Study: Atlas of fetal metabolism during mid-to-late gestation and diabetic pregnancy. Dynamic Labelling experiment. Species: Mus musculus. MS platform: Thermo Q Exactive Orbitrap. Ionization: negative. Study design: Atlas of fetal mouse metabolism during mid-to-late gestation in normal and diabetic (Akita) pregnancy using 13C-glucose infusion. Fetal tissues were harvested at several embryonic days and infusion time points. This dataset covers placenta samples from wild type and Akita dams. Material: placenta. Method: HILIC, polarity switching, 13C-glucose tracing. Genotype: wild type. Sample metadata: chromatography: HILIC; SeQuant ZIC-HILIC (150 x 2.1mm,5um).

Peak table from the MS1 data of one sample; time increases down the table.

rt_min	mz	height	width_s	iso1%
8.45	293.990	2.2e4	13	-
8.45	194.939	1.8e4	16	-
8.45	304.991	1.6e4	13	-
8.50	509.080	2.0e5	13	-
8.50	203.066	1.7e5	16	-
8.50	172.957	1.6e5	35	-
8.50	326.960	1.5e5	16	-
8.50	316.033	1.4e5	26	-
8.50	122.023	1.1e5	13	-
8.50	296.085	1.0e5	13	-
8.50	198.953	8.1e4	35	-
8.50	166.013	7.9e4	13	-
8.50	161.008	7.8e4	16	-
8.50	258.920	7.6e4	29	-
8.50	416.025	7.5e4	13	-
8.50	336.897	4.6e4	25	-
8.50	206.046	4.1e4	29	-
8.50	402.987	3.5e4	19	-
8.50	122.966	3.2e4	29	-
8.50	215.046	3.1e4	25	-
8.50	220.935	2.7e4	22	-
8.50	276.931	2.6e4	25	-
8.50	112.035	2.6e4	13	-
8.50	406.901	2.1e4	13	-
8.50	298.913	2.1e4	13	-
8.56	366.991	7.8e4	13	-
8.56	304.033	7.3e4	13	-
8.56	278.051	2.8e4	29	-
8.56	250.947	2.0e4	29	-
8.56	140.977	1.9e4	19	-
8.56	116.958	1.8e4	38	-
8.56	502.176	1.6e4	16	-
8.61	253.049	2.5e5	19	-
8.61	253.013	2.2e5	13	-
8.61	337.054	2.1e5	16	-
8.61	746.282	1.3e5	16	23
8.61	515.054	9.7e4	13	-
8.61	478.982	9.5e4	13	-
8.61	663.046	8.1e4	13	-
8.61	207.050	7.7e4	13	-
8.61	250.007	4.3e4	13	-
8.61	406.957	3.9e4	13	-
8.61	294.047	3.7e4	35	-
8.61	268.012	2.7e4	42	-
8.61	261.067	2.0e4	26	-
8.61	172.969	1.8e4	16	-
8.66	493.025	2.4e5	13	-
8.66	73.028	2.2e5	16	-
8.66	251.003	2.2e5	19	-
8.66	232.009	1.9e5	13	-
8.66	853.049	1.8e5	13	-
8.66	103.039	1.3e5	16	-
8.66	313.043	1.2e5	13	-
8.66	469.984	1.1e5	13	-
8.66	192.017	9.0e4	13	-
8.66	120.979	8.7e4	13	-
8.66	327.983	7.7e4	13	-
8.66	78.955	7.7e4	39	-
8.66	463.976	5.7e4	13	-
8.66	290.967	5.3e4	13	-
8.66	607.972	4.4e4	13	-
8.66	288.005	4.0e4	13	-
8.66	637.107	3.8e4	13	-
8.66	659.089	3.1e4	13	-
8.66	197.957	2.1e4	38	-
8.66	228.069	1.6e4	19	-
8.72	710.047	2.0e5	10	-
8.72	650.036	1.9e5	13	-
8.72	111.019	1.3e5	19	-
8.72	494.046	1.2e5	13	-
8.72	644.028	9.9e4	13	-
8.72	246.967	9.6e4	16	-
8.72	839.142	8.4e4	13	-
8.72	136.990	4.9e4	42	-
8.72	324.944	4.9e4	16	-
8.72	461.159	2.5e4	35	-
8.77	307.150	2.2e5	16	13
8.77	201.037	1.6e5	13	-
8.77	404.059	1.5e5	13	-
8.77	214.048	1.4e5	13	-
8.77	242.043	1.3e5	13	-
8.77	229.082	1.1e5	19	-
8.77	405.100	8.8e4	13	-
8.77	290.087	8.5e4	13	-
8.77	223.045	5.1e4	13	-
8.77	443.139	4.2e4	29	-
8.77	77.968	2.8e4	1068	-
8.77	140.985	2.7e4	45	-
8.77	292.086	2.5e4	36	-
8.77	325.183	1.9e4	26	-
8.82	503.160	2.4e5	26	25
8.82	194.905	2.4e5	13	-
8.82	171.040	2.3e5	13	-
8.82	275.124	2.3e5	13	-
8.82	395.062	1.5e5	13	-
8.82	212.022	1.5e5	16	-
8.82	236.077	1.4e5	13	-
8.82	179.996	1.4e5	13	-
8.82	226.038	1.4e5	13	-
8.82	292.067	1.3e5	13	-
